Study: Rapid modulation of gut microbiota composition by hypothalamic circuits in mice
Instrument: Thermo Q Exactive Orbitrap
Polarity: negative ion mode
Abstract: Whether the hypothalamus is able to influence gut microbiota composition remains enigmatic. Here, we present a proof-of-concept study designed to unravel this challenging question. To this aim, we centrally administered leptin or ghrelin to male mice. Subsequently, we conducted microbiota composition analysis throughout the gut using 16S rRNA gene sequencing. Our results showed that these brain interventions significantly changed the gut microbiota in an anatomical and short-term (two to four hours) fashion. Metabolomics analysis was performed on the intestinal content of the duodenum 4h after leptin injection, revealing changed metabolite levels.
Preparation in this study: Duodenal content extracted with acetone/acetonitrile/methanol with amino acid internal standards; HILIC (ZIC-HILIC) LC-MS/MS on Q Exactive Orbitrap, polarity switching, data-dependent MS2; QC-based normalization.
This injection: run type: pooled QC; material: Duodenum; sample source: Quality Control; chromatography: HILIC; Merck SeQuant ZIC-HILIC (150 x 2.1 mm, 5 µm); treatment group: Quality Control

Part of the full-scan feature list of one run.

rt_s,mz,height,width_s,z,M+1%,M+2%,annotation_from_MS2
360,500.2682,2.2e6,10,-,-,-,
360,357.0798,1.7e6,13,-,-,-,
363,512.2694,1.0e8,13,1,30,-,C26H42NO7S-
367,487.2369,2.3e6,13,-,-,-,
367,510.2525,2.2e6,13,1,25,-,
370,203.0680,2.4e6,10,-,-,-,
373,91.0044,9.0e7,46,1,2,-,
373,133.0155,2.6e7,13,-,-,-,
373,112.9869,6.7e6,33,-,-,-,
373,89.0251,6.0e6,20,-,-,-,
373,61.9883,1.3e6,30,-,-,-,
376,209.0673,5.3e6,13,1,8,-,
399,766.5426,1.9e6,13,1,49,13,
406,742.5398,1.2e6,16,1,43,14,
413,91.0043,1.2e8,42,-,-,-,
419,514.3170,2.0e6,19,1,51,-,
422,514.2849,5.0e8,19,1,30,4,
422,128.5745,2.1e6,19,-,-,-,
425,512.2683,6.3e6,13,1,26,-,C26H42NO7S-
425,61.9882,1.7e6,19,-,-,-,
429,180.9822,2.3e6,13,-,-,-,
429,115.0049,1.6e6,10,-,-,-,
432,91.0044,1.2e8,13,-,-,-,
432,182.9895,3.3e7,65,1,3,-,
432,228.9944,2.5e7,62,1,4,1,
432,226.9970,1.8e7,13,1,6,-,
432,254.0155,1.8e7,13,1,6,-,
432,237.0255,5.6e6,13,1,8,-,
432,173.0101,5.6e6,39,1,6,-,C6H5O6-
432,99.0097,3.1e6,13,-,-,-,
432,129.0207,2.7e6,33,-,-,-,
432,530.2788,2.4e6,20,1,28,-,
432,219.0151,2.3e6,55,1,7,-,C7H7O8-
432,142.9997,1.8e6,16,-,-,-,
432,325.0413,1.8e6,10,1,7,-,
432,111.0101,1.6e6,13,1,4,-,
432,236.0050,1.2e6,13,1,12,-,
432,145.0154,1.2e6,39,1,6,-,
435,133.0156,3.0e7,59,1,5,1,
435,112.9870,7.5e6,62,-,-,-,
435,128.0366,2.5e6,26,-,-,-,
435,221.0308,1.2e6,13,-,-,-,
435,126.9372,1.1e6,16,-,-,-,
435,111.0213,1.0e6,65,-,-,-,
438,91.0044,1.3e8,13,-,-,-,
438,89.0250,1.1e7,29,-,-,-,
438,166.0190,8.3e6,13,1,4,4,
438,197.0674,2.5e6,13,1,5,-,
438,288.6194,2.3e6,13,2,29,-,
438,151.0623,2.2e6,13,1,5,-,
438,232.9856,1.2e6,10,-,-,-,
438,199.9975,1.1e6,13,2,14,-,
438,230.9877,1.1e6,10,-,-,-,
442,267.0735,1.0e8,13,1,11,-,
442,270.9458,1.8e7,16,1,6,98,
442,313.0790,3.9e6,13,-,-,-,C11H13N4O7-
442,80.9172,3.8e6,13,-,-,-,
442,78.9192,3.7e6,13,-,-,-,
442,256.9491,1.1e6,16,-,-,-,
442,135.0324,1.1e6,16,1,8,7,
445,495.1188,2.8e6,13,1,22,-,
445,348.0873,2.4e6,20,1,13,4,
445,191.0206,1.6e6,29,1,6,2,
445,254.9511,1.2e6,16,-,-,-,
448,175.0257,1.0e7,16,-,-,-,C6H7O6-
448,117.0207,6.7e6,62,1,5,-,
448,146.0293,1.0e6,75,-,-,-,
448,266.0880,1.0e6,10,1,21,-,C9H16NO8-
452,553.1010,8.9e6,13,1,26,-,
452,183.0340,3.1e6,13,-,-,-,
452,105.0205,1.1e6,62,-,-,-,
455,91.0044,1.2e8,13,1,2,-,
455,89.0251,1.0e7,13,-,-,-,
455,530.2784,5.7e6,16,1,28,3,
455,61.9883,4.1e6,13,-,-,-,
455,132.8691,1.3e6,36,-,-,-,
455,126.9372,1.0e6,46,-,-,-,
458,61.9883,3.9e6,33,-,-,-,
458,229.1560,3.1e6,13,1,11,-,
458,152.0034,1.3e6,13,-,-,-,
461,91.0044,1.5e8,26,1,2,-,
461,124.9927,3.3e7,10,-,-,-,
461,301.0235,6.4e6,13,-,-,-,
461,476.2783,6.1e6,10,1,25,-,LPE 18:2; C23H44NO7P [M-H]-
468,175.0258,5.4e8,13,1,7,1,
468,351.0574,6.3e7,10,1,13,-,C12H15O12-
468,480.3093,1.7e7,13,1,24,-,
468,238.0208,1.1e7,16,1,6,2,
468,309.0463,6.7e6,16,1,12,3,
468,115.0051,4.6e6,16,1,4,-,
468,478.2938,4.1e6,13,1,25,-,LPE 18:1; C23H46NO7P [M-H]-
468,289.0176,1.5e6,16,-,-,-,
471,452.2781,1.5e7,13,1,24,-,LPE 16:0; C21H44NO7P [M-H]-
471,89.0251,8.8e6,23,-,-,-,
471,211.0021,3.3e6,19,1,7,33,
471,266.0879,1.5e6,13,-,-,-,C9H16NO8-
471,243.0623,1.2e6,13,-,-,-,
478,61.9883,3.9e6,16,-,-,-,
478,226.9970,3.7e6,13,-,-,-,
478,195.0517,1.3e6,62,1,8,-,
478,215.0334,1.1e6,10,-,-,-,
478,314.2085,1.1e6,20,1,19,-,
481,89.0251,8.5e6,42,-,-,-,
481,301.0237,7.8e6,10,-,-,-,
481,288.6194,5.0e6,13,2,32,-,
481,128.0366,2.3e6,23,-,-,-,
481,578.2466,1.3e6,13,1,27,-,
488,124.9927,3.0e7,17,1,2,4,
488,854.5949,1.0e6,13,1,46,17,
491,826.5622,3.9e6,13,1,53,23,
491,382.1006,2.7e6,13,-,-,-,C14H16N5O8-
494,300.1929,3.8e6,10,1,13,-,
494,215.1404,1.3e6,13,-,-,-,
498,164.0727,2.0e7,10,1,9,-,
498,179.0571,3.3e6,17,1,7,-,
498,225.0621,3.0e6,13,1,7,-,
498,174.0998,1.5e6,10,-,-,-,
501,802.5630,4.2e6,16,1,48,20,PC 34:2; C42H80NO8P [M+HCOO]-
501,830.5932,1.5e6,23,1,53,19,PC 36:2; C44H84NO8P [M+HCOO]-
501,344.2194,1.0e6,13,1,14,-,
507,194.1042,4.5e7,13,1,7,1,
507,157.0378,2.5e7,13,-,-,-,
507,180.0168,1.4e6,13,-,-,-,
510,91.0044,1.4e8,19,1,0,1,
510,330.2037,6.6e6,13,1,15,-,
510,247.1124,4.0e6,9,1,15,1,
510,295.6092,2.6e6,13,2,33,-,
510,318.1496,2.2e6,9,-,-,-,
510,266.0880,1.8e6,13,-,-,-,
510,209.0673,1.2e6,13,1,7,-,
510,61.9881,1.2e6,23,-,-,-,
510,427.2565,1.1e6,13,-,-,-,
510,237.0256,1.0e6,9,-,-,-,
514,130.0886,5.2e6,13,1,5,-,
514,286.1772,4.3e6,13,1,13,-,
514,371.2303,3.5e6,9,1,17,-,
514,173.0101,2.0e6,13,1,5,-,
514,135.0312,2.0e6,19,1,5,3,
514,105.0205,1.9e6,16,-,-,-,
514,299.0984,1.5e6,10,-,-,-,C10H19O10-
514,358.1987,1.3e6,13,1,17,-,
514,357.2146,1.2e6,13,-,-,-,
514,514.2842,1.2e6,19,1,29,-,
517,133.0156,3.7e7,16,1,4,1,C4H5O5-
517,364.1879,3.2e6,13,1,17,58,
517,254.0155,1.4e6,13,-,-,-,
517,115.0050,1.3e6,35,-,-,-,
517,283.0782,1.3e6,19,-,-,-,
517,235.1091,1.1e6,13,-,-,-,
517,231.9320,1.0e6,16,-,-,-,
520,182.9895,2.4e7,52,-,-,-,
520,228.9945,1.5e7,52,1,4,-,
520,201.1253,9.7e6,10,1,9,-,
520,89.0251,7.2e6,39,-,-,-,
520,112.9870,5.3e6,45,-,-,-,
520,92.0077,3.4e6,97,-,-,-,
523,437.2175,2.5e6,13,1,20,31,
523,401.2408,2.3e6,13,1,20,-,
523,316.1880,1.5e6,13,-,-,-,
523,387.2251,1.4e6,13,1,21,-,
523,423.2017,1.3e6,13,1,19,31,
523,237.1014,1.1e6,13,-,-,-,
527,167.0221,4.4e7,13,-,-,-,
527,747.5669,4.5e6,13,1,42,11,
527,80.9753,2.8e6,10,-,-,-,
530,91.0044,1.4e8,16,-,-,-,
530,235.1091,1.8e6,13,1,13,-,
530,737.5382,1.6e6,13,1,46,35,
533,217.0490,1.8e7,10,1,6,30,
533,80.9753,1.3e7,10,-,-,-,
533,414.2359,5.4e6,13,-,-,-,C18H32N5O6-
533,175.0257,5.0e6,32,1,8,2,C6H7O6-
533,203.0834,3.6e6,10,-,-,-,
533,450.2124,3.0e6,13,-,-,-,C18H33ClN5O6-
533,357.0893,2.3e6,26,1,13,-,
533,181.0727,1.1e6,10,-,-,-,
533,578.3019,1.0e6,10,-,-,-,
536,256.0595,2.4e7,13,1,8,30,
536,226.9970,6.5e6,32,1,6,-,
536,554.3025,5.1e6,10,1,24,27,
536,564.3311,3.4e6,10,1,30,-,LPC 18:2; C26H50NO7P [M+HCOO]-
536,231.1353,3.0e6,13,-,-,-,
536,267.1115,1.2e6,13,-,-,-,
536,344.1830,1.0e6,13,-,-,-,
543,558.3341,7.6e6,10,1,29,31,
543,568.3625,4.3e6,10,-,-,-,LPC 18:0; C26H54NO7P [M+HCOO]-
543,265.1192,1.6e6,16,-,-,-,
543,556.3185,1.5e6,10,1,34,-,
543,348.1602,1.1e6,13,-,-,-,
546,296.6172,5.6e7,10,2,29,-,
546,80.9753,4.9e7,13,-,-,-,
546,530.3017,2.5e7,13,1,25,30,
546,540.3301,1.4e7,10,1,25,-,LPC 16:0; C24H50NO7P [M+HCOO]-
546,297.6150,3.7e6,10,2,35,-,
549,82.9723,2.7e7,19,-,-,-,
549,594.2416,1.6e7,13,1,27,8,
549,217.0488,1.4e7,10,1,6,31,
549,148.0450,2.4e6,13,-,-,-,
549,184.0212,2.0e6,13,-,-,-,
553,70.9462,4.2e6,10,-,-,-,
553,247.0404,1.4e6,16,-,-,-,
553,115.0050,1.0e6,26,-,-,-,
556,196.0753,5.4e6,9,-,-,-,
556,146.0835,1.4e6,9,-,-,-,
559,215.0336,1.6e8,13,1,7,32,
559,225.0621,7.7e6,13,1,7,-,
559,179.0571,5.4e6,13,1,7,-,
559,87.9732,3.2e6,16,-,-,-,
559,259.1297,1.2e6,26,-,-,-,
562,70.9462,6.3e6,10,-,-,-,
562,140.9771,5.1e6,19,-,-,-,
565,80.9753,9.1e7,32,1,1,37,
565,142.9741,5.1e6,22,-,-,-,
565,72.9433,4.6e6,22,-,-,-,
565,195.9768,4.5e6,22,-,-,-,
565,193.9798,3.5e6,22,-,-,-,
565,89.9704,2.7e6,22,-,-,-,
565,197.9739,2.3e6,22,-,-,-,
565,144.9711,1.7e6,22,-,-,-,
565,123.9506,1.1e6,22,-,-,-,
569,110.9771,2.3e6,10,-,-,-,
569,199.0385,1.1e6,13,-,-,-,
572,245.0433,5.6e6,16,1,7,-,
572,289.0693,2.8e6,13,-,-,-,
572,221.0936,2.3e6,13,-,-,-,
572,187.1096,2.1e6,29,1,9,-,
575,160.8432,3.2e7,19,1,2,99,
575,164.8371,1.0e7,22,1,2,9,
575,226.9969,9.1e6,22,1,7,-,
575,175.0257,4.6e6,22,-,-,-,C6H7O6-
575,218.9657,3.7e6,36,-,-,-,
575,128.0366,2.8e6,26,-,-,-,
575,158.8478,1.9e6,22,-,-,-,
575,220.9628,1.4e6,42,-,-,-,
575,293.1142,1.2e6,13,-,-,-,
578,91.0043,1.5e8,16,1,0,-,
578,133.0155,6.1e7,51,1,4,1,C4H5O5-
578,112.9870,5.0e6,70,-,-,-,
578,61.9883,4.5e6,19,-,-,-,
578,173.0100,1.6e6,32,1,8,-,
578,245.1143,1.1e6,19,1,12,-,
578,316.1516,1.1e6,13,1,14,-,
578,116.0730,1.1e6,13,-,-,-,
581,197.8087,2.0e7,13,1,2,48,
581,195.8116,1.7e7,13,1,2,-,
581,257.8192,4.9e6,16,-,-,-,
581,255.8222,4.8e6,16,-,-,-,
581,305.0180,2.8e6,13,-,-,-,
581,379.1754,2.5e6,13,1,15,27,
581,343.1989,2.5e6,13,1,14,-,
581,201.8028,1.8e6,13,-,-,-,
581,259.8159,1.5e6,19,-,-,-,
581,231.1352,1.2e6,19,1,11,-,
581,193.8162,9.9e5,13,-,-,-,
584,244.1303,1.1e6,13,-,-,-,
584,258.1456,1.1e6,16,1,11,-,
588,217.1198,3.2e6,19,1,10,-,
588,251.1037,2.5e6,13,1,13,-,
588,278.1146,1.3e6,10,-,-,-,
588,91.0012,1.0e6,29,-,-,-,
591,80.9752,6.5e7,16,-,-,-,
591,117.0206,1.3e7,19,1,5,1,
591,61.9883,6.1e6,16,-,-,-,
591,115.0049,3.4e6,64,1,5,-,
591,111.0213,1.4e6,29,-,-,-,
591,259.1296,1.1e6,13,1,12,-,
594,91.0043,1.6e8,26,-,-,-,
594,215.0335,9.5e7,16,1,7,32,
594,225.0621,5.8e7,13,1,7,2,
594,179.0571,3.7e7,13,1,6,1,
594,180.0675,1.9e7,10,1,9,-,
594,89.0250,1.1e7,61,-,-,-,
594,254.9816,7.6e6,16,-,-,-,
594,242.0520,5.7e6,13,1,7,-,
594,161.0466,3.5e6,13,1,5,-,
594,119.0362,3.3e6,13,-,-,-,
594,113.0257,2.4e6,13,1,5,-,
594,143.0361,2.1e6,13,-,-,-,
594,322.1409,1.9e6,13,1,15,-,C15H20N3O5-
594,101.0254,1.7e6,13,-,-,-,
594,288.1563,1.5e6,16,1,14,-,C12H22N3O5-
594,71.0139,1.5e6,13,-,-,-,
594,190.0947,1.5e6,10,-,-,-,
594,529.2616,1.3e6,13,1,26,-,
594,131.0362,1.0e6,13,-,-,-,
604,162.0783,1.4e7,13,1,6,-,
604,152.0495,4.6e6,13,1,5,31,
604,197.8087,3.9e6,32,1,3,48,
604,195.8116,3.1e6,32,-,-,-,
604,251.1037,1.0e6,13,-,-,-,
607,174.0417,2.6e6,13,1,5,-,
610,134.0189,2.1e6,44,1,2,-,
610,315.1675,1.1e6,13,1,14,-,
616,91.0044,1.9e8,25,-,-,-,
616,231.9320,1.1e7,35,-,-,-,
616,160.8431,8.4e6,22,-,-,-,
616,162.8403,8.1e6,22,1,2,31,
616,182.9976,4.2e6,13,-,-,-,
616,101.0254,3.9e6,13,1,4,-,
616,187.9426,1.2e6,45,-,-,-,
616,232.9314,1.0e6,28,1,21,-,
620,254.9817,1.2e7,16,1,5,4,
620,152.9970,2.5e6,13,-,-,-,
620,255.8221,1.6e6,19,-,-,-,
620,257.8192,1.6e6,19,-,-,-,
620,190.0188,1.3e6,19,-,-,-,
623,82.9723,1.2e7,16,-,-,-,
623,185.0229,3.7e6,13,1,4,3,
626,128.0367,6.1e6,41,1,4,-,
626,111.0213,4.3e6,32,1,5,-,
626,173.0940,1.3e6,13,-,-,-,
626,209.0672,1.0e6,38,1,8,-,
629,366.0801,4.7e6,10,-,-,-,
629,309.0583,1.5e6,13,-,-,-,
629,206.1040,1.0e6,25,1,7,-,
635,89.0251,6.1e6,41,-,-,-,
635,93.0088,1.7e6,16,-,-,-,
639,120.9290,1.1e6,16,-,-,-,
642,212.9216,1.5e7,16,1,3,13,
642,380.8437,8.2e6,16,1,6,29,
642,92.0077,4.4e6,92,-,-,-,
642,464.8047,3.4e6,16,1,6,37,
642,118.9320,3.1e6,16,-,-,-,
642,128.9649,1.3e6,19,-,-,-,
645,128.9609,1.9e8,19,1,2,8,
645,296.8823,1.7e7,16,1,4,20,
645,111.0213,2.8e6,35,-,-,-,
645,148.0449,1.8e6,60,-,-,-,
645,548.7649,1.8e6,16,1,9,48,
648,130.0885,2.9e6,22,1,7,-,
648,164.0726,1.5e6,60,-,-,-,
651,91.0014,1.5e6,44,-,-,-,
654,207.9693,9.7e6,10,-,-,-,
658,124.0086,3.1e8,13,1,2,5,
658,125.0079,2.2e6,10,-,-,-,
664,387.1146,6.7e6,10,1,12,3,
664,466.1234,3.9e6,13,-,-,-,
664,404.1047,2.5e6,10,-,-,-,
664,163.0259,1.2e6,28,1,7,-,
664,130.0522,1.1e6,22,-,-,-,
667,61.9883,4.2e6,13,-,-,-,
667,231.9319,3.0e6,16,-,-,-,
667,331.1624,2.6e6,9,-,-,-,
667,304.1514,1.7e6,9,-,-,-,
667,274.1405,1.3e6,9,-,-,-,
667,377.0858,1.2e6,10,-,-,-,
667,345.1783,1.1e6,13,-,-,-,
667,160.0626,1.1e6,13,-,-,-,
670,118.0523,9.3e7,13,1,5,1,
670,133.0155,4.7e7,25,1,4,1,C4H5O5-
670,123.0628,1.2e7,13,-,-,-,
670,135.0313,2.9e6,16,1,3,-,
670,111.0213,2.1e6,28,-,-,-,
670,115.0050,1.2e6,25,-,-,-,
670,195.0517,1.1e6,25,1,8,-,C6H11O7-
670,72.0092,1.0e6,13,-,-,-,
677,91.0044,2.3e8,25,-,-,-,
677,130.0635,1.1e8,13,1,4,-,
677,261.1314,1.1e7,13,-,-,-,
677,80.9753,4.0e6,28,-,-,-,
677,176.0686,2.8e6,9,-,-,-,
677,93.0086,2.3e6,198,-,-,-,
680,88.0410,1.9e7,19,1,3,-,
680,245.0433,1.3e7,13,1,6,-,C6H14O8P-
680,198.0503,1.1e6,16,-,-,-,
680,112.0529,1.0e6,16,-,-,-,
683,110.9866,1.0e7,13,-,-,-,
683,78.9594,1.5e6,10,-,-,-,
686,159.0786,4.7e6,13,-,-,-,
686,108.0137,4.6e6,13,-,-,-,
686,203.1043,1.0e6,10,-,-,-,
689,176.0008,1.1e6,16,-,-,-,
692,146.0470,2.6e7,13,1,5,-,
692,214.0339,9.7e6,13,-,-,-,
692,371.9902,3.5e6,10,-,-,-,
692,507.9644,1.3e6,10,-,-,-,
696,112.9870,2.3e8,22,1,2,1,
696,248.9606,5.2e7,19,1,5,1,
696,180.9740,5.1e7,19,1,3,1,
696,316.9482,3.1e7,19,1,5,2,
696,384.9355,1.7e7,19,1,6,2,
696,452.9227,9.5e6,19,1,7,3,
696,306.0765,9.2e6,10,1,10,-,
696,328.0586,6.9e6,10,1,9,-,
696,520.9095,5.2e6,19,1,12,-,
696,396.0462,3.8e6,10,-,-,-,
696,588.8977,3.5e6,19,1,10,-,
696,656.8859,2.0e6,19,1,10,-,
696,464.0334,1.4e6,10,-,-,-,
696,724.8741,1.0e6,16,1,16,-,
702,225.0621,2.7e6,13,1,6,-,
702,112.0530,2.6e6,26,-,-,-,
702,387.1145,1.6e6,13,-,-,-,
702,112.9827,1.2e6,26,-,-,-,
709,281.0365,2.1e6,10,-,-,-,
709,349.0242,1.3e6,10,-,-,-,
712,145.0630,1.7e7,13,1,5,-,
712,213.0499,6.1e6,10,1,6,-,
712,323.0286,1.1e6,13,-,-,-,
721,91.0044,1.9e8,26,-,-,-,
